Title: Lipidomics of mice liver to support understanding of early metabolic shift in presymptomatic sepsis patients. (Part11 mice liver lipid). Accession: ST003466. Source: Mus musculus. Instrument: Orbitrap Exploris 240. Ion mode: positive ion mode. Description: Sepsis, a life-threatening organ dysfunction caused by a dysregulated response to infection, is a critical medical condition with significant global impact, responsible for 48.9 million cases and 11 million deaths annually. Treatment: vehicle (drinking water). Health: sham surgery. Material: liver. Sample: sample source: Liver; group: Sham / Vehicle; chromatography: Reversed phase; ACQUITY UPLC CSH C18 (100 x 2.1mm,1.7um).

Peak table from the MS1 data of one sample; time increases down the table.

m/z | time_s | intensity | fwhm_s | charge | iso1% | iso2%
1005.167 | 781 | 2.0e5 | 8 | 1 | 100 | 95
1012.268 | 781 | 7.1e5 | 11 | - | - | -
1026.283 | 781 | 2.5e5 | 8 | 1 | 93 | -
686.572 | 782 | 2.9e5 | 9 | 1 | 47 | -
730.575 | 782 | 2.4e5 | 10 | - | - | -
987.236 | 783 | 1.0e6 | 11 | 1 | 54 | -
691.528 | 783 | 1.8e5 | 10 | 1 | 60 | -
968.209 | 783 | 1.8e5 | 8 | 1 | 73 | -
1013.268 | 783 | 6.8e5 | 9 | - | - | -
1015.267 | 784 | 3.9e5 | 10 | 1 | 60 | -
908.238 | 784 | 3.0e5 | 7 | 1 | 83 | 72
1072.233 | 784 | 2.8e5 | 7 | 1 | 85 | 96
859.626 | 785 | 2.1e5 | 6 | - | - | -
1137.253 | 785 | 2.6e5 | 5 | 1 | 78 | -
720.873 | 785 | 1.7e5 | 3 | - | - | -
575.503 | 786 | 1.3e6 | 6 | 1 | 45 | 14
666.603 | 786 | 1.2e6 | 5 | 1 | 39 | 16
313.274 | 786 | 1.0e6 | 5 | 1 | 20 | -
337.273 | 786 | 7.6e5 | 5 | 1 | 27 | -
593.514 | 786 | 7.3e5 | 6 | 1 | 45 | -
745.454 | 786 | 4.4e5 | 5 | 1 | 35 | -
440.358 | 786 | 2.6e5 | 7 | - | - | -
1190.316 | 786 | 2.5e5 | 5 | - | - | -
673.455 | 786 | 2.4e5 | 5 | - | - | -
350.254 | 786 | 2.2e5 | 7 | - | - | -
835.608 | 786 | 2.1e5 | 5 | - | - | -
699.515 | 786 | 2.0e5 | 3 | - | - | -
750.218 | 786 | 1.9e5 | 5 | - | - | -
624.556 | 786 | 1.9e5 | 5 | - | - | -
834.257 | 786 | 1.8e5 | 5 | - | - | -
677.466 | 787 | 8.2e5 | 5 | 1 | 39 | -
683.483 | 787 | 3.4e5 | 6 | - | - | -
818.600 | 787 | 2.5e5 | 3 | - | - | -
817.606 | 787 | 2.2e5 | 7 | - | - | -
1193.314 | 787 | 2.0e5 | 3 | - | - | -
761.223 | 787 | 1.9e5 | 3 | - | - | -
803.285 | 787 | 4.0e5 | 3 | 1 | 56 | -
684.203 | 787 | 3.1e5 | 5 | - | - | -
798.924 | 787 | 2.7e5 | 4 | - | - | -
760.059 | 787 | 2.5e5 | 4 | - | - | -
452.394 | 787 | 2.3e5 | 6 | - | - | -
811.099 | 787 | 2.3e5 | 4 | - | - | -
999.289 | 787 | 1.9e5 | 5 | - | - | -
992.736 | 787 | 1.9e5 | 4 | - | - | -
836.255 | 787 | 1.8e5 | 3 | - | - | -
667.177 | 788 | 1.9e6 | 4 | 1 | 69 | 45
757.226 | 788 | 1.5e6 | 6 | 1 | 72 | 56
750.552 | 788 | 4.2e5 | 3 | - | - | -
802.285 | 788 | 3.8e5 | 3 | - | - | -
783.573 | 788 | 3.5e5 | 3 | - | - | -
708.199 | 788 | 2.5e5 | 6 | - | - | -
763.437 | 788 | 2.5e5 | 5 | - | - | -
998.289 | 788 | 1.8e5 | 5 | - | - | -
760.225 | 789 | 7.6e5 | 3 | - | - | -
782.075 | 789 | 4.6e5 | 4 | - | - | -
752.558 | 789 | 4.3e5 | 4 | - | - | -
470.369 | 789 | 2.4e5 | 7 | - | - | -
763.313 | 789 | 8.5e5 | 6 | - | - | -
778.576 | 789 | 8.1e5 | 5 | - | - | -
758.564 | 789 | 7.7e5 | 3 | - | - | -
784.576 | 789 | 7.1e5 | 12 | - | - | -
1196.219 | 789 | 4.1e5 | 3 | - | - | -
796.334 | 790 | 1.3e6 | 4 | - | - | -
770.564 | 790 | 1.1e6 | 6 | - | - | -
726.200 | 790 | 1.1e6 | 6 | - | - | -
709.515 | 790 | 9.4e5 | 8 | - | - | -
763.563 | 790 | 6.4e5 | 12 | 1 | 48 | -
720.538 | 790 | 5.2e5 | 4 | - | - | -
496.421 | 790 | 4.8e5 | 12 | - | - | -
1074.155 | 791 | 1.9e6 | 3 | - | - | -
840.647 | 791 | 1.6e6 | 6 | 1 | 40 | -
772.693 | 791 | 9.7e5 | 5 | - | - | -
830.607 | 791 | 9.6e5 | 5 | - | - | -
758.182 | 791 | 7.8e5 | 5 | - | - | -
787.077 | 791 | 7.3e5 | 7 | - | - | -
227.451 | 791 | 7.3e5 | 4 | - | - | -
770.817 | 791 | 6.6e5 | 6 | - | - | -
643.485 | 791 | 6.3e5 | 5 | - | - | -
355.070 | 791 | 6.1e5 | 4 | - | - | -
768.278 | 791 | 6.1e5 | 5 | - | - | -
922.684 | 791 | 5.9e5 | 9 | - | - | -
767.563 | 791 | 5.8e5 | 7 | - | - | -
526.432 | 791 | 5.2e5 | 19 | - | - | -
875.649 | 791 | 5.2e5 | 8 | - | - | -
1073.459 | 791 | 1.9e6 | 4 | - | - | -
1113.335 | 791 | 1.8e6 | 5 | - | - | -
1099.320 | 791 | 1.7e6 | 5 | - | - | -
1039.269 | 791 | 1.7e6 | 5 | - | - | -
1045.206 | 791 | 1.6e6 | 4 | - | - | -
1093.237 | 791 | 1.6e6 | 4 | 1 | 72 | 92
801.586 | 791 | 1.6e6 | 4 | - | - | -
754.556 | 791 | 1.6e6 | 5 | - | - | -
740.547 | 791 | 1.5e6 | 5 | - | - | -
718.529 | 791 | 1.5e6 | 6 | - | - | -
1037.267 | 791 | 1.4e6 | 3 | 1 | 94 | -
803.590 | 791 | 1.4e6 | 6 | - | - | -
816.097 | 791 | 1.4e6 | 3 | - | - | -
836.616 | 791 | 1.3e6 | 3 | 1 | 64 | -
811.602 | 791 | 1.2e6 | 6 | - | - | -
359.029 | 791 | 1.1e6 | 3 | - | - | -
732.541 | 791 | 1.0e6 | 6 | - | - | -
1136.252 | 791 | 1.0e6 | 4 | - | - | -
764.893 | 791 | 9.7e5 | 3 | - | - | -
767.188 | 791 | 9.1e5 | 7 | - | - | -
731.535 | 791 | 8.1e5 | 5 | - | - | -
793.914 | 791 | 8.0e5 | 5 | - | - | -
482.405 | 791 | 7.9e5 | 10 | - | - | -
299.062 | 791 | 7.9e5 | 4 | - | - | -
1067.794 | 791 | 7.4e5 | 7 | - | - | -
869.643 | 791 | 6.4e5 | 16 | - | - | -
783.700 | 791 | 5.9e5 | 8 | - | - | -
712.524 | 791 | 5.7e5 | 5 | - | - | -
792.585 | 791 | 5.2e5 | 11 | - | - | -
743.545 | 792 | 1.4e6 | 5 | - | - | -
1012.267 | 792 | 1.4e6 | 4 | 1 | 87 | 76
541.462 | 792 | 1.3e6 | 4 | - | - | -
846.635 | 792 | 1.0e6 | 7 | - | - | -
723.531 | 792 | 1.0e6 | 67 | - | - | -
563.444 | 792 | 9.5e5 | 5 | - | - | -
765.062 | 792 | 8.4e5 | 6 | - | - | -
740.880 | 792 | 8.0e5 | 5 | - | - | -
1134.256 | 792 | 7.4e5 | 5 | - | - | -
779.700 | 792 | 7.1e5 | 9 | - | - | -
746.888 | 792 | 6.6e5 | 8 | - | - | -
1082.052 | 792 | 5.0e5 | 6 | - | - | -
523.451 | 793 | 1.8e6 | 5 | 1 | 40 | -
823.603 | 793 | 1.4e6 | 2 | 1 | 49 | -
586.520 | 793 | 1.3e6 | 5 | 1 | 58 | -
968.210 | 793 | 1.3e6 | 3 | 1 | 82 | -
768.557 | 793 | 1.3e6 | 7 | - | - | -
692.618 | 793 | 1.2e6 | 4 | - | - | -
600.535 | 793 | 1.2e6 | 5 | - | - | -
703.481 | 793 | 1.0e6 | 4 | - | - | -
967.210 | 793 | 9.8e5 | 4 | - | - | -
745.549 | 793 | 9.2e5 | 8 | - | - | -
1059.256 | 793 | 9.2e5 | 3 | 1 | 88 | -
810.720 | 793 | 7.9e5 | 4 | - | - | -
803.468 | 793 | 6.8e5 | 12 | - | - | -
339.290 | 793 | 6.7e5 | 3 | - | - | -
735.541 | 793 | 6.0e5 | 11 | 3 | 91 | -
827.608 | 793 | 5.7e5 | 12 | - | - | -
1026.283 | 793 | 5.4e5 | 5 | - | - | -
601.518 | 793 | 1.7e6 | 5 | - | - | -
619.530 | 793 | 1.6e6 | 5 | 1 | 55 | -
774.567 | 793 | 1.1e6 | 6 | - | - | -
772.586 | 793 | 1.0e6 | 7 | - | - | -
812.471 | 793 | 9.7e5 | 3 | - | - | -
662.572 | 793 | 8.9e5 | 6 | - | - | -
792.458 | 793 | 8.7e5 | 3 | - | - | -
747.057 | 793 | 8.3e5 | 6 | - | - | -
768.692 | 793 | 6.5e5 | 3 | - | - | -
734.543 | 793 | 5.4e5 | 5 | - | - | -
817.977 | 793 | 5.4e5 | 7 | - | - | -
807.343 | 793 | 4.9e5 | 4 | - | - | -
742.546 | 793 | 4.2e5 | 5 | - | - | -
781.576 | 794 | 1.1e6 | 5 | - | - | -
624.236 | 794 | 8.6e5 | 10 | - | - | -
799.592 | 794 | 8.5e5 | 6 | - | - | -
751.554 | 794 | 8.5e5 | 7 | - | - | -
618.582 | 794 | 8.1e5 | 4 | - | - | -
794.084 | 794 | 7.5e5 | 8 | 2 | 112 | -
748.551 | 794 | 7.0e5 | 7 | 1 | 70 | -
755.555 | 794 | 6.6e5 | 5 | - | - | -
625.237 | 794 | 6.5e5 | 5 | - | - | -
727.538 | 794 | 5.8e5 | 10 | - | - | -
794.459 | 794 | 5.7e5 | 7 | - | - | -
737.216 | 794 | 5.4e5 | 11 | - | - | -
774.071 | 794 | 5.3e5 | 8 | - | - | -
796.212 | 794 | 4.9e5 | 7 | - | - | -
753.222 | 794 | 4.7e5 | 10 | 3 | 183 | -
570.457 | 794 | 4.1e5 | 5 | - | - | -
808.719 | 794 | 8.6e5 | 3 | - | - | -
814.474 | 794 | 8.2e5 | 4 | - | - | -
827.108 | 794 | 7.7e5 | 4 | - | - | -
788.955 | 794 | 7.7e5 | 6 | - | - | -
788.705 | 794 | 6.7e5 | 6 | - | - | -
795.961 | 794 | 5.9e5 | 6 | - | - | -
838.114 | 794 | 5.9e5 | 10 | - | - | -
807.219 | 794 | 5.6e5 | 5 | - | - | -
742.103 | 794 | 5.4e5 | 7 | - | - | -
858.129 | 794 | 5.3e5 | 5 | - | - | -
825.105 | 794 | 5.0e5 | 10 | - | - | -
371.240 | 794 | 4.8e5 | 22 | - | - | -
801.840 | 794 | 4.8e5 | 5 | - | - | -
823.479 | 794 | 4.4e5 | 7 | - | - | -
832.611 | 795 | 1.1e6 | 10 | - | - | -
756.561 | 795 | 7.1e5 | 9 | - | - | -
847.122 | 795 | 6.1e5 | 5 | - | - | -
760.002 | 795 | 5.6e5 | 8 | - | - | -
832.485 | 795 | 5.5e5 | 6 | - | - | -
828.733 | 795 | 5.2e5 | 8 | - | - | -
772.901 | 795 | 5.2e5 | 7 | - | - | -
821.651 | 795 | 4.3e5 | 4 | - | - | -
748.440 | 795 | 4.2e5 | 7 | - | - | -
821.851 | 795 | 4.2e5 | 5 | - | - | -
863.497 | 795 | 3.6e5 | 5 | - | - | -
763.439 | 795 | 3.5e5 | 5 | - | - | -
841.614 | 796 | 7.8e5 | 8 | - | - | -
892.659 | 796 | 7.3e5 | 10 | - | - | -
822.603 | 796 | 7.2e5 | 6 | - | - | -
777.949 | 796 | 6.1e5 | 5 | - | - | -
808.593 | 796 | 6.0e5 | 15 | - | - | -
776.575 | 796 | 5.9e5 | 5 | - | - | -
767.899 | 796 | 5.7e5 | 6 | - | - | -
826.982 | 796 | 5.6e5 | 8 | - | - | -
816.223 | 796 | 5.6e5 | 5 | - | - | -
806.969 | 796 | 5.4e5 | 8 | - | - | -
890.654 | 796 | 5.1e5 | 8 | - | - | -
772.446 | 796 | 5.0e5 | 8 | - | - | -
1125.831 | 796 | 5.0e5 | 10 | - | - | -
825.356 | 796 | 4.7e5 | 8 | - | - | -
814.349 | 796 | 4.6e5 | 5 | - | - | -
1140.341 | 796 | 4.4e5 | 10 | - | - | -
768.122 | 796 | 3.9e5 | 5 | - | - | -
765.313 | 796 | 3.3e5 | 6 | - | - | -
719.536 | 796 | 3.2e5 | 5 | - | - | -
814.223 | 796 | 7.9e5 | 6 | - | - | -
818.563 | 796 | 7.9e5 | 4 | - | - | -
750.558 | 796 | 7.0e5 | 16 | - | - | -
834.365 | 796 | 6.4e5 | 5 | - | - | -
777.830 | 796 | 6.1e5 | 5 | - | - | -
861.632 | 796 | 6.0e5 | 9 | - | - | -
829.106 | 796 | 5.3e5 | 6 | - | - | -
787.575 | 796 | 4.4e5 | 5 | - | - | -
756.669 | 796 | 4.3e5 | 5 | - | - | -
756.446 | 796 | 4.1e5 | 6 | - | - | -
836.115 | 796 | 4.1e5 | 6 | - | - | -
839.865 | 796 | 4.0e5 | 6 | - | - | -
1140.595 | 796 | 3.9e5 | 7 | - | - | -
928.101 | 796 | 3.8e5 | 3 | - | - | -
915.878 | 796 | 3.7e5 | 4 | - | - | -
536.613 | 797 | 1.9e6 | 4 | 1 | 46 | -
810.599 | 797 | 1.1e6 | 12 | - | - | -
774.246 | 797 | 8.5e5 | 5 | 1 | 74 | -
785.689 | 797 | 7.6e5 | 5 | - | - | -
780.685 | 797 | 6.9e5 | 6 | - | - | -
779.242 | 797 | 6.6e5 | 10 | - | - | -
763.007 | 797 | 6.3e5 | 5 | - | - | -
830.734 | 797 | 5.5e5 | 6 | - | - | -
779.019 | 797 | 5.5e5 | 7 | - | - | -
740.217 | 797 | 5.4e5 | 9 | - | - | -
750.110 | 797 | 5.2e5 | 6 | - | - | -
740.324 | 797 | 5.0e5 | 3 | - | - | -
749.997 | 797 | 5.0e5 | 6 | - | - | -
863.633 | 797 | 4.9e5 | 9 | - | - | -
766.343 | 797 | 4.8e5 | 5 | - | - | -
834.116 | 797 | 4.8e5 | 10 | - | - | -
1111.322 | 797 | 4.6e5 | 5 | - | - | -
1154.854 | 797 | 4.6e5 | 8 | - | - | -
771.346 | 797 | 3.9e5 | 3 | - | - | -
752.558 | 797 | 3.8e5 | 10 | - | - | -
795.635 | 797 | 3.7e5 | 4 | - | - | -
845.244 | 797 | 3.6e5 | 5 | - | - | -
660.556 | 797 | 2.9e5 | 3 | - | - | -
844.647 | 798 | 1.9e6 | 5 | 1 | 48 | -
900.708 | 798 | 1.1e6 | 6 | 1 | 71 | -
790.582 | 798 | 1.0e6 | 11 | - | - | -
759.562 | 798 | 1.0e6 | 14 | - | - | -
849.599 | 798 | 1.0e6 | 6 | 1 | 71 | -
764.569 | 798 | 9.1e5 | 7 | - | - | -
872.682 | 798 | 8.3e5 | 5 | 1 | 57 | -
799.714 | 798 | 7.0e5 | 6 | - | - | -
730.539 | 798 | 6.9e5 | 9 | - | - | -
839.619 | 798 | 6.3e5 | 9 | - | - | -
758.004 | 798 | 5.7e5 | 5 | 3 | 68 | -
828.859 | 798 | 5.4e5 | 6 | - | - | -
792.249 | 798 | 5.3e5 | 3 | - | - | -
830.484 | 798 | 5.2e5 | 8 | - | - | -
757.892 | 798 | 5.2e5 | 9 | - | - | -
843.494 | 798 | 5.2e5 | 3 | - | - | -
776.077 | 798 | 5.1e5 | 8 | - | - | -
735.433 | 798 | 5.1e5 | 3 | - | - | -
753.332 | 798 | 5.0e5 | 6 | - | - | -
781.700 | 798 | 5.0e5 | 5 | - | - | -
852.625 | 798 | 4.9e5 | 8 | - | - | -
775.572 | 798 | 4.9e5 | 6 | 3 | 137 | -
834.237 | 798 | 4.7e5 | 6 | - | - | -
781.018 | 798 | 4.5e5 | 8 | - | - | -
886.694 | 798 | 4.4e5 | 5 | 1 | 78 | -
797.838 | 798 | 4.4e5 | 3 | - | - | -
792.136 | 798 | 4.4e5 | 5 | - | - | -
761.343 | 798 | 4.4e5 | 9 | - | - | -
1140.844 | 798 | 4.3e5 | 8 | - | - | -
741.879 | 798 | 4.3e5 | 5 | - | - | -
831.695 | 798 | 4.3e5 | 3 | - | - | -
753.112 | 798 | 4.2e5 | 6 | - | - | -
837.989 | 798 | 4.0e5 | 5 | - | - | -
784.830 | 798 | 4.0e5 | 6 | - | - | -
915.677 | 798 | 4.0e5 | 10 | - | - | -
741.993 | 798 | 3.9e5 | 6 | - | - | -
769.346 | 798 | 3.9e5 | 5 | - | - | -
827.233 | 798 | 3.8e5 | 5 | - | - | -
763.117 | 798 | 3.5e5 | 5 | - | - | -
813.600 | 798 | 3.0e5 | 7 | 2 | 148 | -
761.560 | 798 | 1.1e6 | 6 | - | - | -
772.580 | 798 | 1.0e6 | 8 | - | - | -
777.459 | 798 | 9.9e5 | 5 | - | - | -
806.601 | 798 | 9.0e5 | 10 | 2 | 76 | -
777.574 | 798 | 8.8e5 | 9 | - | - | -
769.564 | 798 | 7.9e5 | 12 | - | - | -
761.447 | 798 | 7.9e5 | 6 | - | - | -
782.243 | 798 | 7.4e5 | 6 | 3 | 97 | -
787.246 | 798 | 7.4e5 | 7 | - | - | -
825.231 | 798 | 7.2e5 | 9 | - | - | -
817.604 | 798 | 7.1e5 | 12 | - | - | -
803.215 | 798 | 6.5e5 | 6 | - | - | -
784.132 | 798 | 6.2e5 | 8 | - | - | -
806.848 | 798 | 6.0e5 | 5 | - | - | -
776.017 | 798 | 5.9e5 | 5 | - | - | -
779.453 | 798 | 5.8e5 | 4 | - | - | -
927.688 | 798 | 5.8e5 | 7 | - | - | -
785.917 | 798 | 5.8e5 | 7 | - | - | -
848.870 | 798 | 5.4e5 | 6 | - | - | -
795.838 | 798 | 5.4e5 | 8 | - | - | -
788.914 | 798 | 5.3e5 | 9 | - | - | -
865.575 | 798 | 5.2e5 | 4 | - | - | -
771.234 | 798 | 5.2e5 | 6 | - | - | -
754.889 | 798 | 5.1e5 | 5 | - | - | -
801.465 | 798 | 5.1e5 | 5 | - | - | -
857.635 | 798 | 5.1e5 | 17 | - | - | -
751.664 | 798 | 5.0e5 | 7 | - | - | -
826.857 | 798 | 4.9e5 | 10 | - | - | -
743.659 | 798 | 4.9e5 | 5 | - | - | -
764.342 | 798 | 4.9e5 | 6 | 3 | 130 | -
785.079 | 798 | 4.8e5 | 6 | - | - | -
1155.105 | 798 | 4.6e5 | 8 | - | - | -
870.637 | 798 | 4.6e5 | 6 | - | - | -
761.227 | 798 | 4.5e5 | 8 | - | - | -
795.712 | 798 | 4.5e5 | 5 | - | - | -
806.718 | 798 | 4.4e5 | 3 | - | - | -
824.983 | 798 | 4.1e5 | 8 | - | - | -
766.120 | 798 | 4.0e5 | 8 | 3 | 157 | -
1169.364 | 798 | 4.0e5 | 9 | - | - | -
904.670 | 798 | 3.6e5 | 10 | - | - | -
1009.748 | 798 | 3.4e5 | 5 | - | - | -
786.954 | 798 | 3.3e5 | 5 | - | - | -
732.207 | 798 | 3.2e5 | 4 | - | - | -
789.023 | 798 | 3.1e5 | 6 | - | - | -
785.580 | 799 | 9.4e5 | 15 | - | - | -
793.583 | 799 | 8.9e5 | 5 | - | - | -
771.123 | 799 | 7.6e5 | 6 | - | - | -
790.465 | 799 | 7.3e5 | 6 | - | - | -
819.725 | 799 | 7.1e5 | 7 | - | - | -
793.694 | 799 | 7.1e5 | 5 | - | - | -
772.679 | 799 | 6.9e5 | 6 | - | - | -
771.014 | 799 | 6.0e5 | 6 | - | - | -
800.255 | 799 | 6.0e5 | 6 | - | - | -
812.225 | 799 | 5.9e5 | 6 | - | - | -
777.353 | 799 | 5.6e5 | 5 | 3 | 80 | -
821.480 | 799 | 5.4e5 | 8 | - | - | -
839.741 | 799 | 5.3e5 | 6 | - | - | -
782.466 | 799 | 5.2e5 | 3 | - | - | -
769.457 | 799 | 5.1e5 | 5 | - | - | -
859.630 | 799 | 4.9e5 | 8 | - | - | -
810.472 | 799 | 4.6e5 | 7 | - | - | -
797.713 | 799 | 4.5e5 | 9 | - | - | -
787.025 | 799 | 4.5e5 | 7 | - | - | -
765.902 | 799 | 4.1e5 | 8 | 3 | 156 | -
821.354 | 799 | 4.1e5 | 5 | - | - | -
785.799 | 799 | 3.9e5 | 4 | - | - | -
847.000 | 799 | 3.6e5 | 4 | - | - | -
774.127 | 799 | 3.5e5 | 4 | - | - | -
756.224 | 799 | 3.4e5 | 5 | - | - | -
857.756 | 799 | 3.2e5 | 6 | - | - | -
813.850 | 799 | 3.2e5 | 5 | - | - | -
848.658 | 800 | 1.3e6 | 5 | 1 | 60 | -
819.604 | 800 | 8.2e5 | 6 | - | - | -
783.910 | 800 | 6.1e5 | 7 | - | - | -
762.896 | 800 | 6.1e5 | 5 | - | - | -
804.928 | 800 | 5.5e5 | 6 | - | - | -
809.597 | 800 | 5.3e5 | 10 | - | - | -
815.976 | 800 | 5.2e5 | 8 | - | - | -
801.922 | 800 | 4.9e5 | 3 | - | - | -
788.691 | 800 | 4.9e5 | 6 | - | - | -
759.672 | 800 | 4.8e5 | 3 | - | - | -
644.598 | 800 | 4.6e5 | 6 | - | - | -
835.616 | 800 | 4.6e5 | 6 | - | - | -
841.369 | 800 | 4.4e5 | 4 | - | - | -
950.704 | 800 | 4.3e5 | 6 | - | - | -
793.473 | 800 | 4.3e5 | 6 | 3 | 105 | -
758.116 | 800 | 4.2e5 | 9 | - | - | -
767.677 | 800 | 4.1e5 | 6 | 3 | 158 | -
808.040 | 800 | 4.1e5 | 5 | - | - | -
795.030 | 800 | 3.9e5 | 6 | - | - | -
791.917 | 800 | 3.9e5 | 7 | - | - | -
808.474 | 800 | 3.9e5 | 3 | - | - | -
796.920 | 800 | 3.9e5 | 6 | - | - | -
962.315 | 800 | 3.7e5 | 8 | - | - | -
801.092 | 800 | 3.7e5 | 3 | - | - | -
1198.636 | 800 | 3.2e5 | 8 | - | - | -
814.938 | 800 | 3.2e5 | 8 | - | - | -
868.641 | 800 | 3.1e5 | 6 | - | - | -
792.086 | 800 | 3.0e5 | 6 | - | - | -
666.579 | 800 | 2.9e5 | 3 | - | - | -
610.540 | 800 | 1.3e6 | 5 | 1 | 46 | -
691.528 | 800 | 7.0e5 | 3 | - | - | -
806.481 | 800 | 5.8e5 | 6 | - | - | -
605.585 | 800 | 5.7e5 | 3 | - | - | -
803.093 | 800 | 5.4e5 | 10 | - | - | -
796.809 | 800 | 5.3e5 | 7 | - | - | -
